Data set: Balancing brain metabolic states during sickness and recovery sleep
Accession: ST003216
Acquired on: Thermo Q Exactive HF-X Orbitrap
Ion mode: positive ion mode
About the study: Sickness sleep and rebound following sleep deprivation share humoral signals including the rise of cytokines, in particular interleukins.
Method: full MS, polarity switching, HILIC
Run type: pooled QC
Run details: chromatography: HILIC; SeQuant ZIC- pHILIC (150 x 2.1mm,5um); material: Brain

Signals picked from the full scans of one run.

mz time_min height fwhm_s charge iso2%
155.010 7.26 4.7e5 8 - -
175.058 7.26 4.0e5 11 - -
258.108 7.26 3.0e5 11 - -
122.073 7.27 8.3e5 5 - -
121.081 7.29 5.2e6 5 - -
240.109 7.29 6.5e5 12 - -
117.067 7.29 5.5e5 6 - -
185.154 7.29 2.8e5 59 - -
122.077 7.31 3.1e5 12 - -
122.108 7.31 2.5e5 6 - -
122.073 7.33 1.7e6 6 - -
122.092 7.33 3.7e5 7 - -
327.158 7.35 1.9e6 10 1 -
231.134 7.35 6.5e5 9 - -
157.097 7.35 4.7e5 9 - -
243.161 7.35 3.2e5 7 - -
198.089 7.37 1.8e6 15 1 -
121.087 7.37 1.6e6 10 - -
333.172 7.37 1.4e6 10 - -
237.147 7.37 7.2e5 8 - -
218.110 7.37 3.8e5 204 - -
163.111 7.37 3.4e5 8 - -
354.202 7.37 2.8e5 10 - -
231.170 7.39 3.2e6 12 - -
117.068 7.39 1.3e6 7 - -
134.117 7.39 1.2e6 15 - -
141.999 7.39 6.7e5 9 - -
445.164 7.39 2.9e5 25 - -
122.086 7.41 2.3e6 8 1 -
124.087 7.42 4.6e6 6 - -
116.082 7.42 1.1e6 5 - -
222.112 7.42 2.6e5 52 - -
70.065 7.44 5.9e6 7 - -
190.144 7.44 1.0e6 10 - -
391.960 7.44 3.7e5 17 - -
127.075 7.44 3.6e5 15 - -
232.173 7.44 3.4e5 11 - -
230.042 7.44 3.3e5 7 - -
164.995 7.44 2.8e5 8 - -
213.016 7.46 5.1e5 8 - -
146.081 7.48 5.0e6 10 1 -
228.086 7.48 2.6e5 14 - -
192.065 7.52 9.8e5 9 1 -
313.983 7.52 3.4e5 17 - -
212.107 7.52 2.7e5 20 - -
199.036 7.54 1.9e6 9 1 -
172.097 7.54 4.1e5 200 - -
183.102 7.54 3.2e5 43 - -
162.095 7.56 5.0e5 8 - -
786.163 7.56 4.4e5 9 1 -
102.066 7.56 2.8e5 3 - -
342.202 7.56 2.8e5 10 - -
204.098 7.56 2.8e5 12 - -
302.100 7.56 2.8e5 9 - -
221.018 7.56 2.6e5 7 - -
122.081 7.58 3.5e6 10 - -
247.165 7.58 3.4e6 10 1 -
224.128 7.58 2.7e6 76 1 -
184.088 7.58 2.1e6 3 - -
102.128 7.58 9.4e5 61 - -
84.081 7.58 3.5e5 10 - -
189.123 7.59 3.1e6 9 1 -
143.082 7.59 9.5e5 10 - -
306.080 7.59 5.0e5 7 - -
162.076 7.59 4.7e5 11 - -
166.107 7.59 3.3e5 62 - -
160.133 7.61 5.5e6 6 - -
203.052 7.61 2.0e6 9 - -
198.097 7.61 8.5e5 9 - -
180.087 7.61 8.2e5 9 - -
247.129 7.61 5.3e5 8 - -
127.039 7.61 2.8e5 11 - -
145.049 7.61 2.7e5 8 - -
138.082 7.63 4.2e6 5 - -
122.084 7.63 2.6e6 7 - -
162.118 7.65 1.9e6 9 - -
162.120 7.65 7.0e5 11 - -
162.125 7.65 6.7e5 9 - -
190.082 7.65 4.9e5 9 - -
158.092 7.65 3.2e5 8 - -
226.107 7.65 2.6e5 15 - -
202.180 7.67 1.3e6 26 1 -
85.028 7.67 5.4e5 12 - -
102.091 7.69 2.3e6 10 - -
163.109 7.69 1.8e6 9 - -
212.089 7.69 1.3e6 15 - -
173.021 7.69 5.4e5 10 - -
182.076 7.69 4.6e5 8 - -
140.011 7.69 3.8e5 9 - -
219.134 7.69 3.8e5 10 - -
133.061 7.69 3.7e5 10 - -
184.108 7.69 3.5e5 10 - -
182.101 7.69 3.2e5 12 - -
155.070 7.69 2.9e5 103 - -
145.069 7.69 2.8e5 9 - -
131.118 7.69 2.6e5 15 - -
269.039 7.71 1.6e6 10 - -
103.039 7.71 1.3e6 11 - -
163.132 7.71 1.1e6 7 - -
93.061 7.71 1.0e6 9 - -
212.121 7.71 9.4e5 10 - -
428.131 7.71 8.7e5 8 - -
393.168 7.71 5.3e5 10 - -
162.714 7.71 4.8e5 8 - -
161.514 7.71 4.4e5 8 - -
159.065 7.71 4.3e5 170 - -
121.065 7.71 4.2e5 11 - -
369.213 7.71 3.0e5 14 - -
125.051 7.73 5.2e6 10 - -
123.044 7.73 5.0e6 10 1 -
191.105 7.73 4.4e6 7 - -
119.049 7.73 2.7e6 10 1 -
91.054 7.73 2.1e6 16 1 -
127.076 7.73 2.1e6 10 - -
98.984 7.73 2.0e6 10 - -
147.044 7.73 1.9e6 10 1 -
438.158 7.73 1.1e6 9 - -
95.049 7.73 1.0e6 10 - -
430.138 7.73 1.0e6 7 - -
275.135 7.73 1.0e6 11 - -
315.158 7.73 7.8e5 47 - -
97.056 7.73 7.6e5 11 - -
144.096 7.73 6.8e5 9 - -
118.065 7.73 6.0e5 12 - -
115.087 7.73 5.8e5 9 - -
373.182 7.73 5.4e5 7 - -
365.161 7.73 3.5e5 8 - -
183.078 7.73 3.3e5 8 - -
480.127 7.73 2.8e5 9 - -
109.065 7.73 2.8e5 19 - -
383.209 7.73 2.7e5 9 - -
210.079 7.73 2.7e5 18 - -
130.067 7.74 5.1e6 10 - -
144.065 7.74 4.8e6 9 - -
156.074 7.74 2.2e6 10 - -
121.056 7.74 2.2e6 10 - -
149.051 7.74 1.8e6 10 - -
98.078 7.74 1.5e6 10 - -
173.081 7.74 1.0e6 209 - -
194.117 7.74 9.9e5 66 - -
213.095 7.74 9.7e5 81 - -
134.117 7.74 6.6e5 15 - -
403.196 7.74 6.3e5 10 - -
192.087 7.74 5.8e5 9 - -
162.100 7.74 5.2e5 4 - -
375.188 7.74 4.7e5 7 - -
194.112 7.74 4.1e5 10 - -
430.088 7.74 2.8e5 14 - -
122.081 7.76 4.2e6 10 - -
101.069 7.76 8.4e5 11 - -
120.072 7.76 5.8e5 8 - -
395.175 7.76 4.4e5 11 - -
87.044 7.76 3.8e5 14 - -
137.060 7.76 3.7e5 10 - -
123.071 7.76 3.6e5 10 - -
182.061 7.76 3.4e5 8 - -
163.120 7.76 3.0e5 11 - -
124.087 7.78 4.3e6 12 - -
276.144 7.78 2.6e6 10 1 -
212.090 7.78 1.4e6 11 - -
172.169 7.78 1.4e6 21 1 -
147.076 7.80 5.1e5 56 - -
344.091 7.80 4.3e5 9 - -
166.053 7.82 2.1e6 10 - -
156.074 7.82 9.5e5 6 - -
250.051 7.82 8.4e5 77 - -
172.067 7.84 4.5e6 9 - -
313.983 7.84 2.7e5 23 - -
192.050 7.86 2.5e6 9 - -
130.159 7.86 1.8e6 52 - -
279.118 7.86 4.2e5 16 - -
122.084 7.88 3.4e6 5 - -
175.108 7.88 1.6e6 3 - -
204.123 7.88 8.6e5 5 - -
112.087 7.88 5.4e5 5 - -
137.046 7.88 4.6e5 15 - -
124.100 7.88 4.5e5 5 - -
144.102 7.88 4.3e5 12 - -
130.159 7.91 2.1e6 23 1 -
217.154 7.91 7.8e5 9 1 -
262.128 7.91 5.7e5 11 - -
268.104 7.91 2.8e5 15 - -
234.077 7.93 3.2e6 77 1 -
148.097 7.93 7.6e5 30 - -
116.071 7.95 5.3e6 5 - -
124.087 7.95 4.5e6 7 - -
122.084 7.95 3.9e6 5 - -
90.091 7.95 9.4e5 17 - -
98.071 7.95 7.0e5 9 - -
101.071 7.95 6.4e5 39 - -
124.100 7.95 5.9e5 5 - -
102.066 7.95 4.8e5 9 - -
205.068 7.97 4.2e6 9 1 -
183.086 7.97 2.2e6 9 - -
246.145 7.97 7.0e5 9 1 -
129.055 7.97 5.0e5 11 - -
111.044 7.97 4.8e5 44 - -
200.113 7.97 4.7e5 11 - -
195.123 7.97 3.2e5 8 - -
147.065 7.97 3.1e5 11 - -
282.119 7.99 4.0e6 11 1 -
150.077 7.99 5.5e5 10 - -
165.076 7.99 3.2e5 12 - -
378.150 7.99 2.8e5 11 - -
391.960 7.99 2.5e5 28 - -
70.065 8.01 3.3e5 11 - -
248.113 8.03 1.1e6 10 - -
272.134 8.03 3.9e5 10 - -
277.089 8.03 3.2e5 8 - -
358.170 8.03 2.6e5 8 - -
180.087 8.05 9.2e5 12 - -
220.190 8.05 6.0e5 16 - -
350.101 8.06 7.0e5 10 - -
155.107 8.06 3.2e5 46 - -
413.176 8.08 2.5e6 10 1 -
256.081 8.08 8.0e5 11 - -
171.138 8.08 4.1e5 154 - -
167.034 8.08 2.6e5 11 - -
348.069 8.10 1.4e6 11 1 -
641.200 8.10 9.1e5 9 1 -
212.120 8.10 8.3e5 15 - -
197.044 8.10 5.1e5 11 - -
395.166 8.10 2.9e5 12 - -
151.039 8.10 2.8e5 11 - -
250.092 8.10 2.7e5 11 - -
480.218 8.10 2.5e5 9 - -
322.106 8.12 2.1e6 9 1 -
314.084 8.12 1.2e6 10 1 -
121.028 8.12 1.0e6 11 - -
543.182 8.12 7.5e5 11 1 -
214.071 8.12 3.4e5 12 - -
196.060 8.12 3.4e5 8 - -
423.182 8.14 8.6e5 27 1 -
112.076 8.14 4.3e5 15 - -
132.066 8.14 3.5e5 12 - -
232.081 8.14 3.0e5 10 - -
212.112 8.14 2.7e5 15 - -
414.086 8.14 2.6e5 9 - -
135.101 8.16 2.9e6 8 - -
83.060 8.16 1.1e6 76 - -
128.107 8.18 4.5e6 59 - -
124.087 8.18 4.2e6 11 - -
144.982 8.18 1.3e6 74 - -
176.128 8.18 3.3e5 9 - -
349.117 8.20 5.7e6 19 1 -
192.050 8.20 5.2e6 9 - -
176.092 8.20 1.2e6 10 - -
261.119 8.20 3.6e5 11 - -
360.076 8.20 3.4e5 18 - -
132.102 8.21 3.4e6 26 - -
210.061 8.21 2.3e6 20 - -
120.065 8.21 2.0e6 5 - -
146.980 8.21 6.1e5 72 - -
232.043 8.21 2.5e5 10 - -
212.090 8.23 1.2e6 17 - -
203.055 8.23 7.3e5 36 - -
385.128 8.25 3.3e6 8 1 3
176.971 8.25 2.4e6 32 - -
90.055 8.25 7.1e5 9 - -
362.101 8.25 4.4e5 10 - -
203.052 8.25 3.6e5 17 - -
146.045 8.25 2.7e5 21 - -
104.079 8.25 2.6e5 61 - -
106.086 8.25 2.6e5 38 - -
406.132 8.25 2.5e5 6 - -
132.102 8.27 3.7e6 3 1 -
263.073 8.27 3.3e6 10 1 17
308.091 8.27 3.2e6 25 - -
134.081 8.27 1.5e6 11 - -
212.089 8.27 1.2e6 37 - -
193.998 8.27 9.3e5 37 - -
169.049 8.27 6.2e5 11 - -
148.060 8.27 5.4e5 36 - -
240.108 8.27 3.1e5 15 - -
193.054 8.27 3.0e5 25 - -
384.149 8.27 2.6e5 11 - -
279.047 8.27 2.5e5 10 - -
364.117 8.29 1.4e6 20 - -
174.040 8.29 1.1e6 24 - -
187.060 8.29 9.5e5 13 - -
380.972 8.29 3.1e5 10 - -
176.971 8.31 2.7e6 7 - -
290.134 8.31 1.7e6 9 1 -
212.070 8.31 9.8e5 7 - -
97.028 8.31 8.7e5 12 - -
298.039 8.31 7.1e5 10 - -
223.081 8.31 6.4e5 13 - -
263.002 8.31 4.7e5 9 - -
233.149 8.31 3.4e5 11 - -
205.071 8.31 2.8e5 11 - -
132.102 8.33 3.1e6 12 1 -
199.021 8.33 7.7e5 8 - -
168.077 8.33 6.7e5 9 - -
198.953 8.33 5.6e5 15 - -
309.094 8.33 3.8e5 22 - -
276.998 8.33 3.5e5 6 - -
127.039 8.33 2.8e5 21 - -
302.995 8.33 2.7e5 9 - -
265.085 8.35 2.4e6 9 1 -
118.123 8.35 2.2e6 15 - -
194.066 8.35 1.8e6 10 - -
143.107 8.35 1.2e6 215 - -
95.013 8.35 1.1e6 11 - -
360.149 8.35 1.0e6 8 1 -
361.057 8.35 8.2e5 7 - -
574.094 8.35 7.8e5 9 1 -
141.018 8.35 6.6e5 10 - -
480.115 8.35 5.3e5 8 - -
383.039 8.35 4.9e5 8 - -
85.028 8.35 4.0e5 13 - -
212.104 8.35 3.7e5 11 - -
622.787 8.35 3.1e5 6 2 -
145.049 8.35 2.5e5 10 - -
135.101 8.36 2.9e6 81 - -
296.097 8.36 1.5e6 8 - -
212.120 8.36 9.4e5 19 - -
304.083 8.36 4.2e5 6 - -
124.079 8.36 4.0e5 10 - -
107.065 8.38 5.1e6 9 - -
148.004 8.38 1.8e6 8 - -
143.048 8.38 1.5e6 3 - -
84.044 8.38 7.9e5 12 - -
301.108 8.38 4.0e5 7 - -
119.086 8.38 3.4e5 35 - -
301.986 8.38 3.3e5 8 - -
127.080 8.38 2.6e5 7 - -
78.067 8.40 2.1e6 9 - -
124.073 8.40 2.1e6 9 1 -
245.080 8.40 1.6e6 9 - -
198.097 8.40 1.6e6 12 - -
773.076 8.40 9.8e5 8 - -
523.047 8.40 8.8e5 7 - -
398.033 8.40 6.0e5 6 - -
129.018 8.40 5.9e5 10 - -
203.139 8.40 4.8e5 11 - -
163.978 8.40 2.7e5 6 - -
166.086 8.40 2.7e5 12 - -
372.100 8.40 2.6e5 10 - -
185.117 8.40 2.5e5 4 - -
389.104 8.40 2.5e5 10 - -
365.160 8.40 2.5e5 7 - -
495.109 8.42 7.0e5 6 - -
276.191 8.42 6.4e5 8 - -
620.123 8.42 5.7e5 6 - -
281.102 8.42 2.9e5 20 - -
241.129 8.44 3.3e6 9 - -
120.063 8.44 9.1e5 9 - -
346.106 8.44 3.7e5 20 - -
170.058 8.46 5.4e6 8 - -
170.092 8.46 2.5e6 26 1 -
124.999 8.46 1.2e6 7 - -
282.099 8.46 8.2e5 37 - -
213.092 8.46 4.8e5 63 - -
247.129 8.46 3.8e5 7 - -
191.102 8.48 5.6e6 8 1 -
124.087 8.48 4.6e6 27 1 -
751.094 8.48 2.0e6 16 1 -
162.112 8.48 1.2e6 10 - -
442.127 8.48 1.2e6 7 - -
168.069 8.48 6.5e5 12 - -
250.090 8.48 5.7e5 8 - -
86.096 8.48 3.6e5 4 - -
128.026 8.49 3.9e6 4 - -
126.012 8.49 7.0e5 11 - -
258.099 8.51 5.5e6 10 - -
108.011 8.51 3.5e6 7 - -
126.033 8.51 3.5e6 14 - -
126.018 8.51 2.9e6 9 - -
98.984 8.51 2.0e6 4 - -
697.100 8.51 1.4e6 8 - -
876.108 8.53 2.2e6 12 1 48
469.197 8.53 1.1e6 7 - -
157.122 8.53 4.5e5 212 - -
393.077 8.55 2.4e6 9 - -
174.087 8.55 1.7e6 11 - -
518.092 8.55 1.6e6 8 - -
252.036 8.55 1.2e6 9 - -
378.046 8.55 9.0e5 7 - -
753.090 8.55 8.8e5 12 - -
127.019 8.57 2.9e6 9 - -
283.109 8.57 2.7e6 10 - -
233.113 8.57 1.5e6 11 - -
938.614 8.57 6.8e5 8 - -
361.087 8.59 4.3e6 10 - -
98.984 8.59 3.5e6 7 - -
256.908 8.59 2.7e6 6 - -
86.096 8.59 1.9e6 8 - -
446.159 8.59 1.8e6 8 - -
240.099 8.59 1.2e6 7 - -
689.585 8.59 8.6e5 10 - -
166.062 8.59 7.7e5 7 - -
126.434 8.59 6.5e5 10 - -
447.116 8.59 6.4e5 27 - -
71.072 8.59 4.3e5 7 - -
515.212 8.61 4.0e6 8 - -
259.320 8.61 2.7e6 6 - -
634.593 8.61 1.1e6 10 1 -
258.122 8.62 4.4e6 10 - -
132.064 8.62 4.2e6 8 - -
336.087 8.62 3.7e6 12 - -
